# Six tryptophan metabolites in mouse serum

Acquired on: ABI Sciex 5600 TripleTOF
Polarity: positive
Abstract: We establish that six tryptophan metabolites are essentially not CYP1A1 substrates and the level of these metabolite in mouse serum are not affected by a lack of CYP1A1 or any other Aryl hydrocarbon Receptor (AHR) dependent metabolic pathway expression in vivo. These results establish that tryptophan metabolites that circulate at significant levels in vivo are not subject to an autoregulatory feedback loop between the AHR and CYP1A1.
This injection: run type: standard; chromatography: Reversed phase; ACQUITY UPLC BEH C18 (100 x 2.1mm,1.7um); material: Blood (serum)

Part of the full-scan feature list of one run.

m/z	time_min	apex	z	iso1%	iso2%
209.080	3.93	6.4e1	-	-	-
193.085	3.93	5.1e1	-	-	-
375.852	3.93	4.9e1	-	-	-
225.914	3.93	4.2e1	-	-	-
138.970	3.93	3.8e1	-	-	-
135.926	3.93	3.3e1	-	-	-
157.084	3.97	6.4e2	-	-	-
294.862	3.97	1.3e2	-	-	-
56.155	3.97	6.8e1	-	-	-
256.079	3.97	5.0e1	-	-	-
78.999	3.97	3.9e1	-	-	-
145.084	4.02	1.0e3	-	-	-
279.091	4.02	2.8e2	-	-	-
313.143	4.02	2.8e2	-	-	-
239.090	4.02	1.6e2	-	-	-
313.903	4.02	1.1e2	-	-	-
310.113	4.02	1.0e2	-	-	-
303.887	4.02	8.4e1	-	-	-
221.153	4.02	8.2e1	-	-	-
53.939	4.02	6.4e1	-	-	-
193.124	4.02	4.8e1	-	-	-
149.076	4.06	5.1e2	-	-	-
217.063	4.06	3.0e2	-	-	-
348.888	4.06	1.1e2	-	-	-
129.054	4.06	1.0e2	-	-	-
361.234	4.06	9.1e1	-	-	-
386.152	4.06	8.2e1	-	-	-
253.837	4.06	7.1e1	-	-	-
223.098	4.06	6.6e1	-	-	-
292.104	4.06	6.0e1	-	-	-
115.939	4.06	4.2e1	-	-	-
181.082	4.10	1.4e2	-	-	-
286.922	4.10	8.4e1	-	-	-
245.893	4.10	7.6e1	-	-	-
136.062	4.10	7.1e1	-	-	-
385.313	4.10	6.8e1	-	-	-
90.507	4.10	4.3e1	-	-	-
118.938	4.10	3.4e1	-	-	-
122.963	4.15	5.5e2	-	-	-
134.080	4.15	1.1e2	-	-	-
140.989	4.15	9.9e1	-	-	-
62.866	4.15	8.1e1	-	-	-
141.071	4.15	7.4e1	-	-	-
77.343	4.15	7.3e1	-	-	-
201.074	4.15	7.0e1	-	-	-
274.094	4.15	6.9e1	-	-	-
304.894	4.15	5.5e1	-	-	-
257.250	4.15	5.0e1	-	-	-
67.998	4.15	3.8e1	-	-	-
114.091	4.19	4.4e2	-	-	-
136.073	4.19	8.8e1	-	-	-
151.112	4.19	6.1e1	-	-	-
332.278	4.19	6.1e1	-	-	-
181.927	4.19	4.3e1	-	-	-
241.881	4.19	4.3e1	-	-	-
95.952	4.19	3.1e1	-	-	-
185.115	4.23	1.2e2	-	-	-
245.101	4.23	8.9e1	-	-	-
363.075	4.23	6.9e1	-	-	-
223.908	4.23	5.1e1	-	-	-
193.084	4.23	5.0e1	-	-	-
85.941	4.23	4.6e1	-	-	-
394.301	4.23	3.5e1	-	-	-
155.070	4.23	3.1e1	-	-	-
100.931	4.23	2.8e1	-	-	-
126.960	4.28	9.1e1	-	-	-
110.059	4.28	3.5e1	-	-	-
336.129	4.32	9.7e1	-	-	-
225.110	4.32	6.9e1	-	-	-
185.926	4.32	4.1e1	-	-	-
211.095	4.32	4.0e1	-	-	-
82.996	4.36	1.7e2	-	-	-
257.147	4.36	1.4e2	-	-	-
207.063	4.36	1.2e2	-	-	-
209.942	4.36	9.1e1	-	-	-
238.112	4.36	8.5e1	-	-	-
226.952	4.36	8.3e1	-	-	-
183.074	4.36	7.2e1	-	-	-
234.098	4.36	7.2e1	-	-	-
195.120	4.36	6.7e1	-	-	-
123.080	4.36	6.3e1	-	-	-
263.900	4.36	6.3e1	-	-	-
204.098	4.36	5.8e1	-	-	-
161.011	4.36	5.6e1	-	-	-
218.929	4.36	4.6e1	-	-	-
139.988	4.36	4.4e1	-	-	-
228.085	4.36	3.9e1	-	-	-
386.155	4.40	6.3e1	-	-	-
226.953	4.40	5.3e1	-	-	-
101.964	4.40	4.6e1	-	-	-
284.206	4.40	3.9e1	-	-	-
328.233	4.45	5.5e2	-	-	-
283.175	4.45	2.7e2	-	-	-
319.137	4.45	1.4e2	-	-	-
292.103	4.45	5.1e1	-	-	-
301.076	4.45	4.2e1	-	-	-
132.962	4.45	4.1e1	-	-	-
160.964	4.45	4.0e1	-	-	-
285.279	4.45	3.8e1	-	-	-
81.937	4.49	1.1e2	-	-	-
249.108	4.49	4.3e1	-	-	-
185.080	4.53	7.9e1	-	-	-
327.079	4.53	6.4e1	-	-	-
445.119	4.53	4.9e1	-	-	-
91.054	4.53	4.4e1	-	-	-
144.065	4.53	4.3e1	-	-	-
164.077	4.53	3.4e1	-	-	-
217.861	4.53	2.7e1	-	-	-
314.146	4.58	8.5e1	-	-	-
235.169	4.58	6.0e1	-	-	-
351.098	4.58	4.9e1	-	-	-
400.165	4.58	4.4e1	-	-	-
207.100	4.58	4.1e1	-	-	-
175.110	4.58	3.1e1	-	-	-
130.159	4.62	1.7e2	-	-	-
278.895	4.62	4.0e1	-	-	-
286.832	4.66	8.3e1	-	-	-
140.965	4.66	8.2e1	-	-	-
327.075	4.66	6.9e1	-	-	-
213.110	4.66	5.9e1	-	-	-
313.904	4.66	5.1e1	-	-	-
150.127	4.66	4.9e1	-	-	-
225.914	4.66	4.7e1	-	-	-
69.010	4.66	4.6e1	-	-	-
141.090	4.66	3.9e1	-	-	-
83.497	4.66	3.6e1	-	-	-
236.168	4.66	3.6e1	-	-	-
393.296	4.71	2.4e2	-	-	-
313.143	4.71	2.2e2	-	-	-
293.853	4.71	1.6e2	-	-	-
373.101	4.71	1.4e2	-	-	-
256.084	4.71	1.3e2	-	-	-
257.248	4.71	1.0e2	-	-	-
109.942	4.71	9.9e1	-	-	-
157.966	4.71	8.9e1	-	-	-
234.943	4.71	8.5e1	-	-	-
172.957	4.71	7.3e1	-	-	-
77.998	4.71	7.0e1	-	-	-
307.860	4.71	6.9e1	-	-	-
75.044	4.71	6.8e1	-	-	-
90.507	4.71	5.3e1	-	-	-
196.912	4.71	4.4e1	-	-	-
100.075	4.71	3.2e1	-	-	-
205.086	4.75	7.6e1	-	-	-
356.277	4.75	5.5e1	-	-	-
178.122	4.75	5.2e1	-	-	-
387.846	4.75	3.9e1	-	-	-
125.059	4.75	3.0e1	-	-	-
153.090	4.79	4.5e1	-	-	-
402.806	4.79	4.2e1	-	-	-
237.865	4.79	2.9e1	-	-	-
295.855	4.84	8.2e1	-	-	-
223.096	4.84	6.3e1	-	-	-
140.993	4.84	5.3e1	-	-	-
120.968	4.84	4.6e1	-	-	-
213.923	4.88	4.9e1	-	-	-
223.064	4.88	4.7e1	-	-	-
115.075	4.92	2.5e2	-	-	-
139.111	4.92	3.3e1	-	-	-
363.162	4.97	2.8e2	-	-	-
68.993	4.97	2.0e2	-	-	-
215.090	4.97	1.0e2	-	-	-
303.883	4.97	7.2e1	-	-	-
332.279	4.97	5.0e1	-	-	-
186.980	4.97	4.4e1	-	-	-
56.049	4.97	3.0e1	-	-	-
109.100	4.97	2.6e1	-	-	-
237.938	5.01	5.4e1	-	-	-
301.074	5.01	5.2e1	-	-	-
110.060	5.01	2.9e1	-	-	-
196.103	5.01	2.2e1	-	-	-
309.204	5.05	1.8e2	-	-	-
273.168	5.05	1.2e2	-	-	-
536.162	5.05	1.1e2	-	-	-
160.963	5.05	1.0e2	-	-	-
211.095	5.05	7.5e1	-	-	-
138.971	5.05	7.1e1	-	-	-
197.079	5.05	5.7e1	-	-	-
228.084	5.05	5.5e1	-	-	-
249.110	5.05	5.5e1	-	-	-
94.965	5.05	3.9e1	-	-	-
139.075	5.05	3.0e1	-	-	-
209.943	5.10	4.7e1	-	-	-
125.963	5.10	3.9e1	-	-	-
227.088	5.10	3.8e1	-	-	-
151.076	5.10	3.1e1	-	-	-
171.099	5.14	1.3e2	-	-	-
177.090	5.14	6.3e1	-	-	-
251.162	5.14	3.6e1	-	-	-
178.125	5.14	3.0e1	-	-	-
53.939	5.14	2.9e1	-	-	-
88.076	5.14	2.9e1	-	-	-
457.265	5.18	3.7e2	-	-	-
375.851	5.18	4.7e1	-	-	-
394.302	5.18	4.5e1	-	-	-
185.923	5.18	4.3e1	-	-	-
165.090	5.22	4.1e1	-	-	-
303.881	5.27	7.8e1	-	-	-
143.081	5.27	5.6e1	-	-	-
127.039	5.27	4.6e1	-	-	-
131.117	5.27	4.5e1	-	-	-
135.083	5.27	2.5e1	-	-	-
257.147	5.31	1.9e2	-	-	-
519.132	5.31	1.1e2	1	50	-
55.012	5.31	1.1e2	-	-	-
310.115	5.31	1.0e2	-	-	-
245.894	5.31	6.5e1	-	-	-
359.204	5.35	1.6e2	-	-	-
209.115	5.35	1.3e2	-	-	-
169.088	5.35	1.0e2	-	-	-
102.090	5.35	9.6e1	-	-	-
250.187	5.35	6.7e1	-	-	-
216.920	5.35	4.7e1	-	-	-
351.098	5.35	4.0e1	-	-	-
298.238	5.35	3.7e1	-	-	-
215.124	5.40	2.0e2	-	-	-
293.857	5.40	9.8e1	-	-	-
209.944	5.40	5.6e1	-	-	-
221.153	5.40	4.7e1	-	-	-
332.095	5.44	1.3e2	-	-	-
179.108	5.44	8.3e1	-	-	-
223.096	5.44	7.4e1	-	-	-
279.160	5.44	6.7e1	-	-	-
172.957	5.44	6.7e1	-	-	-
123.098	5.44	6.1e1	-	-	-
297.081	5.44	5.4e1	-	-	-
101.964	5.44	5.1e1	-	-	-
115.938	5.44	3.6e1	-	-	-
191.936	5.48	6.4e1	-	-	-
263.899	5.48	6.0e1	-	-	-
274.094	5.48	5.6e1	-	-	-
80.050	5.48	4.9e1	-	-	-
377.091	5.48	2.7e1	-	-	-
273.095	5.53	1.7e2	-	-	-
183.102	5.53	5.7e1	-	-	-
136.062	5.53	5.3e1	-	-	-
610.179	5.53	3.1e1	-	-	-
400.167	5.61	6.4e1	-	-	-
53.939	5.61	4.0e1	-	-	-
125.058	5.61	4.0e1	-	-	-
137.059	5.61	3.2e1	-	-	-
216.099	5.66	8.0e1	-	-	-
303.139	5.66	5.4e1	-	-	-
199.095	5.66	4.6e1	-	-	-
69.494	5.66	2.5e1	-	-	-
159.112	5.70	3.9e1	-	-	-
313.880	5.70	3.5e1	-	-	-
287.116	5.70	2.7e1	-	-	-
249.108	5.74	5.0e1	-	-	-
193.919	5.74	3.4e1	-	-	-
451.215	5.79	1.5e2	-	-	-
69.044	5.79	4.0e1	-	-	-
256.080	5.83	9.7e1	-	-	-
184.985	5.83	9.3e1	-	-	-
77.343	5.83	7.6e1	-	-	-
313.906	5.83	5.6e1	-	-	-
164.080	5.83	4.0e1	-	-	-
394.302	5.83	3.9e1	-	-	-
251.162	5.83	3.3e1	-	-	-
167.107	5.83	3.0e1	-	-	-
519.142	5.87	1.3e2	-	-	-
158.095	5.87	6.9e1	-	-	-
67.998	5.87	5.1e1	-	-	-
237.112	5.87	2.6e1	-	-	-
123.055	5.92	3.6e1	-	-	-
348.888	5.96	1.0e2	-	-	-
271.116	5.96	6.9e1	-	-	-
240.091	5.96	6.8e1	-	-	-
384.311	6.00	2.3e2	-	-	-
336.133	6.00	2.3e2	-	-	-
261.130	6.00	1.2e2	-	-	-
171.992	6.00	1.0e2	-	-	-
285.283	6.00	1.0e2	-	-	-
204.094	6.00	9.8e1	-	-	-
109.943	6.00	8.1e1	-	-	-
235.169	6.00	7.9e1	-	-	-
207.099	6.00	5.6e1	-	-	-
56.964	6.00	4.9e1	-	-	-
135.925	6.00	4.4e1	-	-	-
89.506	6.00	4.1e1	-	-	-
225.912	6.00	3.9e1	-	-	-
275.159	6.04	4.3e2	-	-	-
358.203	6.04	2.3e2	-	-	-
249.185	6.04	1.9e2	-	-	-
185.115	6.04	1.6e2	-	-	-
285.881	6.04	1.4e2	-	-	-
225.108	6.04	1.2e2	-	-	-
229.143	6.04	9.9e1	-	-	-
193.119	6.04	9.1e1	-	-	-
151.075	6.04	9.1e1	-	-	-
209.947	6.04	8.3e1	-	-	-
62.865	6.04	8.2e1	-	-	-
191.936	6.04	7.9e1	-	-	-
56.942	6.04	7.4e1	-	-	-
283.828	6.04	6.9e1	-	-	-
67.021	6.04	6.7e1	-	-	-
305.160	6.04	6.6e1	-	-	-
120.969	6.04	6.3e1	-	-	-
153.090	6.04	6.0e1	-	-	-
139.075	6.09	4.4e1	-	-	-
253.142	6.09	3.7e1	-	-	-
253.179	6.13	6.6e1	-	-	-
317.121	6.17	2.0e2	-	-	-
126.959	6.17	1.2e2	-	-	-
303.887	6.17	1.1e2	-	-	-
356.278	6.17	7.2e1	-	-	-
310.113	6.17	5.9e1	-	-	-
236.169	6.17	4.8e1	-	-	-
151.111	6.17	3.8e1	-	-	-
127.038	6.17	3.2e1	-	-	-
111.081	6.17	2.8e1	-	-	-
253.105	6.22	3.4e1	-	-	-
306.894	6.26	3.9e1	-	-	-
303.142	6.26	3.7e1	-	-	-
161.013	6.26	3.7e1	-	-	-
241.253	6.26	3.4e1	-	-	-
183.101	6.30	5.2e1	-	-	-
169.086	6.30	4.3e1	-	-	-
445.121	6.35	1.5e2	-	-	-
355.109	6.35	1.5e2	-	-	-
301.141	6.35	1.1e2	-	-	-
356.283	6.35	9.0e1	-	-	-
239.162	6.35	8.8e1	-	-	-
183.074	6.35	8.2e1	-	-	-
142.960	6.35	7.5e1	-	-	-
177.090	6.35	7.4e1	-	-	-
167.106	6.35	7.1e1	-	-	-
73.944	6.35	6.8e1	-	-	-
296.862	6.35	6.6e1	-	-	-
332.279	6.35	6.0e1	-	-	-
241.103	6.35	5.7e1	-	-	-
215.089	6.35	5.7e1	-	-	-
61.007	6.35	5.4e1	-	-	-
91.054	6.35	5.4e1	-	-	-
226.909	6.35	4.4e1	-	-	-
206.949	6.35	4.3e1	-	-	-
377.092	6.35	3.6e1	-	-	-
195.120	6.39	5.0e1	-	-	-
291.860	6.39	4.7e1	-	-	-
221.115	6.39	4.1e1	-	-	-
138.976	6.43	7.2e1	-	-	-
309.130	6.43	4.8e1	-	-	-
539.266	6.48	1.2e2	-	-	-
226.952	6.48	1.1e2	-	-	-
269.136	6.48	1.1e2	-	-	-
207.064	6.48	8.1e1	-	-	-
279.159	6.48	8.0e1	-	-	-
135.927	6.48	5.5e1	-	-	-
372.101	6.48	5.0e1	-	-	-
125.094	6.52	3.7e1	-	-	-
239.089	6.56	4.0e2	1	13	-
261.130	6.56	1.6e2	-	-	-
129.052	6.56	9.6e1	-	-	-
178.122	6.56	6.9e1	-	-	-
125.963	6.56	6.6e1	-	-	-
165.089	6.56	5.2e1	-	-	-
294.869	6.56	5.0e1	-	-	-
237.172	6.56	4.9e1	-	-	-
145.048	6.56	4.9e1	-	-	-
120.969	6.56	4.0e1	-	-	-
182.190	6.61	2.9e2	-	-	-
301.074	6.61	8.3e1	-	-	-
94.966	6.61	5.0e1	-	-	-
293.135	6.61	4.7e1	-	-	-
153.091	6.61	4.5e1	-	-	-
371.316	6.65	1.1e2	-	-	-
253.181	6.65	7.7e1	-	-	-
179.069	6.65	6.0e1	-	-	-
88.075	6.65	5.9e1	-	-	-
197.119	6.65	5.5e1	-	-	-
209.079	6.65	5.5e1	-	-	-
157.966	6.65	4.6e1	-	-	-
228.084	6.65	4.5e1	-	-	-
79.996	6.65	2.6e1	-	-	-
437.236	6.69	8.2e1	-	-	-
457.264	6.69	5.8e1	-	-	-
161.014	6.69	3.8e1	-	-	-
171.062	6.69	3.6e1	-	-	-
250.188	6.69	3.4e1	-	-	-
315.175	6.69	3.0e1	-	-	-
118.065	6.74	1.0e3	-	-	-
241.882	6.74	1.3e2	-	-	-
356.278	6.74	8.8e1	-	-	-
348.889	6.74	8.0e1	-	-	-
313.906	6.74	6.9e1	-	-	-
219.174	6.74	6.8e1	-	-	-
69.044	6.74	6.5e1	-	-	-
134.081	6.74	6.4e1	-	-	-
218.927	6.74	5.8e1	-	-	-
239.127	6.74	3.7e1	-	-	-
348.070	6.78	7.6e1	-	-	-
274.092	6.78	6.9e1	-	-	-
234.096	6.78	5.3e1	-	-	-
184.886	6.78	4.0e1	-	-	-
55.006	6.82	1.9e2	-	-	-
303.881	6.82	7.7e1	-	-	-
164.143	6.82	4.9e1	-	-	-
280.097	6.82	3.9e1	-	-	-
53.939	6.82	3.8e1	-	-	-
241.105	6.91	2.2e2	-	-	-
